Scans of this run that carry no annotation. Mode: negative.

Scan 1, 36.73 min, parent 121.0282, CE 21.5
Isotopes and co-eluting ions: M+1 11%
-----
121.0282   10000
98.4024   246
94.0284   381
82.5908   219
69.8408   2585
63.5804   194
54.6649   189
51.3690   178
-----

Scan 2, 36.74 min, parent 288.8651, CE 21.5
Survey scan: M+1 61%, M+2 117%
-----
256.8749   10000
162.8873   886
70.4900   897
70.4856   548
-----

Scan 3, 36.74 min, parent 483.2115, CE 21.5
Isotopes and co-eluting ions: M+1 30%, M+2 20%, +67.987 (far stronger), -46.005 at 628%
-----
411.9416   1085
310.9013   1473
282.8317   1126
245.7686   1066
200.8485   1125
194.1940   1155
158.9744   10000
150.1169   1119
129.1721   1125
115.9192   3425
112.9840   6143
100.9319   2013
100.8972   1206
72.9249   1039
68.9939   1404
-----

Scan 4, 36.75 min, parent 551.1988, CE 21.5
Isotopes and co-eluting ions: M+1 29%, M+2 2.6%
-----
112.9842   10000
68.9942   1020
-----

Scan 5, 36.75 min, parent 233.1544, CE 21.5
-----
233.1526   10000
201.9401   2881
201.8648   284
200.9394   3066
200.8658   281
188.9421   741
159.8928   1048
159.0650   184
158.8921   648
157.8836   738
144.9505   152
138.9988   2401
137.0028   179
112.9842   845
83.0486   162
-----

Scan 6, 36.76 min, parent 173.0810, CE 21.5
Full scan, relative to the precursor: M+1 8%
-----
173.0809   10000
158.8957   265
156.8935   577
155.8856   317
129.0906   1003
129.0542   350
127.1116   287
125.9268   368
112.9842   1089
111.0801   6177
103.0158   262
78.9530   751
76.9575   339
75.0069   363
71.9768   280
59.0122   759
-----

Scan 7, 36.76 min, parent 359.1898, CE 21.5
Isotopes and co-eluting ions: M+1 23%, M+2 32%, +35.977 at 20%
-----
338.6611   2551
307.0355   2795
295.1821   4614
233.1659   10000
122.0462   2256
112.9842   4553
95.9429   1930
71.0442   8740
-----

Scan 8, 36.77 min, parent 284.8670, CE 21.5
-----
284.8676   447
252.8769   10000
158.8897   992
112.9842   909
-----

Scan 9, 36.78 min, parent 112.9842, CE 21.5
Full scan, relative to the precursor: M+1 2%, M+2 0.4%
-----
112.9842   956
68.9942   10000
-----

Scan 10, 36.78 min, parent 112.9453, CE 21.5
-----
68.9942   10000
-----

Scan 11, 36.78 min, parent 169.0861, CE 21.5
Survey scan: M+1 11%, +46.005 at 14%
-----
169.0859   4138
125.0958   10000
125.0593   640
97.0643   701
71.0487   964
-----

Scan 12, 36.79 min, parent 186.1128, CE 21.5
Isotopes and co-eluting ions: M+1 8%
-----
186.1126   10000
169.0860   372
158.8918   1998
142.8969   1451
125.0958   5479
99.9241   283
70.9965   820
-----

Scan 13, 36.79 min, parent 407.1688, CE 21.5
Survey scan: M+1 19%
-----
112.9842   10000
-----

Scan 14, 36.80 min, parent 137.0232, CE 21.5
-----
137.0232   10000
108.0203   3158
93.0445   1367
93.0331   8732
-----

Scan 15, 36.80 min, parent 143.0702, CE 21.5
-----
143.0705   7344
113.9246   10000
99.0436   6211
-----

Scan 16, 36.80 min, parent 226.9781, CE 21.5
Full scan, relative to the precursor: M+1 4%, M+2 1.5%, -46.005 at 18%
-----
112.9842   10000
68.9942   832
-----

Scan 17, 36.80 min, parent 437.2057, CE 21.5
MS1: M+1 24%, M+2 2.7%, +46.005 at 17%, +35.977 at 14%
-----
112.9842   10000
68.9943   905
-----

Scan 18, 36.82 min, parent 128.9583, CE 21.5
-----
109.9549   1907
99.9244   3447
85.0278   10000
62.0351   2188
55.9768   2002
-----

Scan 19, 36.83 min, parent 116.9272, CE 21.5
-----
116.9271   10000
100.9244   81
99.9243   1097
73.0280   344
71.0485   54
70.8845   148
-----

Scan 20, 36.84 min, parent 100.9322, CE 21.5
-----
100.9322   10000
69.9454   852
69.9411   1296
60.0660   184
-----

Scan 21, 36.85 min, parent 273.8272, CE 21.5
-----
273.8272   8232
179.8396   10000
112.9840   1221
79.6351   407
74.2005   414
71.2119   580
71.2087   1016
71.2045   1636
54.4851   450
51.6033   479
-----

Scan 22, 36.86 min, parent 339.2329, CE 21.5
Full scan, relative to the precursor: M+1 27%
-----
339.2328   10000
163.1114   369
-----

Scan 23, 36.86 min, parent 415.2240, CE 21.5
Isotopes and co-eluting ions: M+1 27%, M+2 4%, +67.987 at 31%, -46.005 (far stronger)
-----
298.8507   3464
242.9135   3462
241.9136   4507
213.9110   7065
212.9103   10000
200.8508   3999
144.9217   2917
67.0601   2250
-----

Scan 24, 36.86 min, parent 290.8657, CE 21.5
-----
258.8756   10000
164.8878   1190
-----

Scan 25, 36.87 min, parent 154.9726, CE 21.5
-----
112.9842   10000
68.9942   1703
60.9856   2499
58.9900   1096
-----

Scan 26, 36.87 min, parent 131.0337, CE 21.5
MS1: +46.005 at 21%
-----
131.0339   3530
121.9879   1309
113.9248   3203
99.9245   2489
87.0436   10000
85.0643   4221
50.9098   1138
-----

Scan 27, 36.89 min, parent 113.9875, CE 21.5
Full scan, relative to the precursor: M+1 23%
-----
113.9875   1670
69.9976   8228
68.9942   10000
-----

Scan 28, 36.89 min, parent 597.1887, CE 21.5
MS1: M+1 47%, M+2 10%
-----
158.9744   10000
115.9194   4426
112.9842   1628
100.9323   1609
-----

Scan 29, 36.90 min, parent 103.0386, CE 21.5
-----
103.0387   2363
61.9864   445
59.0486   2198
57.0331   10000
-----

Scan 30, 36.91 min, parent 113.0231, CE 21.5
-----
68.9942   10000
-----

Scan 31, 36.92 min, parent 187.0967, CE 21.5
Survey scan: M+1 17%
-----
187.0968   10000
169.0847   198
159.8929   2834
158.8919   1996
143.8978   1644
143.1066   235
142.8970   1355
126.0992   255
125.0959   4592
115.9192   361
99.9242   462
59.0122   191
-----

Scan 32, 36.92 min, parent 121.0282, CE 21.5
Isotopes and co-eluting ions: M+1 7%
-----
121.0281   10000
94.0286   347
93.9332   208
51.9101   215
-----

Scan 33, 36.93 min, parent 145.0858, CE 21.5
-----
145.0859   2255
116.9195   1094
115.9193   10000
101.9322   540
101.0594   2277
100.9322   4077
99.9242   723
99.0801   1775
83.0487   2893
71.0982   521
71.0939   1488
-----

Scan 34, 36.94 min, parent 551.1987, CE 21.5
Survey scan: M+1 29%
-----
112.9842   10000
68.9942   1044
-----

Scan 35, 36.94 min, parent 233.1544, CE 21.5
-----
233.1524   10000
201.9402   2893
201.8645   251
200.9393   2476
200.8655   473
189.9409   123
188.9418   646
176.9414   207
159.8927   878
158.9300   140
158.8922   664
158.8834   350
157.8840   652
144.9515   157
138.9987   2357
137.0027   138
115.9193   149
112.9843   771
97.0639   136
83.0486   150
-----

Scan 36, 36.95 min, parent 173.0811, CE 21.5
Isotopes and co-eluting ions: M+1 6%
-----
173.0810   10000
156.8943   452
132.1728   211
129.8781   333
129.0911   438
129.0541   536
127.1112   591
115.9196   366
112.9842   1357
111.0801   5254
78.9532   669
76.9575   333
73.0276   237
59.0122   733
57.0330   257
-----

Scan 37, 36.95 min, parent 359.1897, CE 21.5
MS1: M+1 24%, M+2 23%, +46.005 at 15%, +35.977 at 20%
-----
295.1805   6475
292.3576   4668
250.1887   3433
233.1658   10000
112.9843   8774
-----

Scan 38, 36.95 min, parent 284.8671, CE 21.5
-----
284.8677   431
252.8769   10000
158.8895   1288
112.9846   1168
71.0285   1201
-----

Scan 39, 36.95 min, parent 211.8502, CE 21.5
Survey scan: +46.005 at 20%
-----
211.8481   1497
180.8584   4756
179.8583   10000
118.9230   874
-----

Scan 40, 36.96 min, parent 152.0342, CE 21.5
-----
152.0341   10000
122.0365   576
108.0440   548
97.9407   293
95.8866   312
-----

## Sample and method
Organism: Solanum lycopersicum
Instrument: Thermo Q Exactive Plus Orbitrap
Sample: extract: isopropanol/chloroform/methanol lipid extraction; material: roots; strain: Moneymaker; treatment: hypoxia (48 h waterlogging); method: C30 reversed phase, negative mode
Title: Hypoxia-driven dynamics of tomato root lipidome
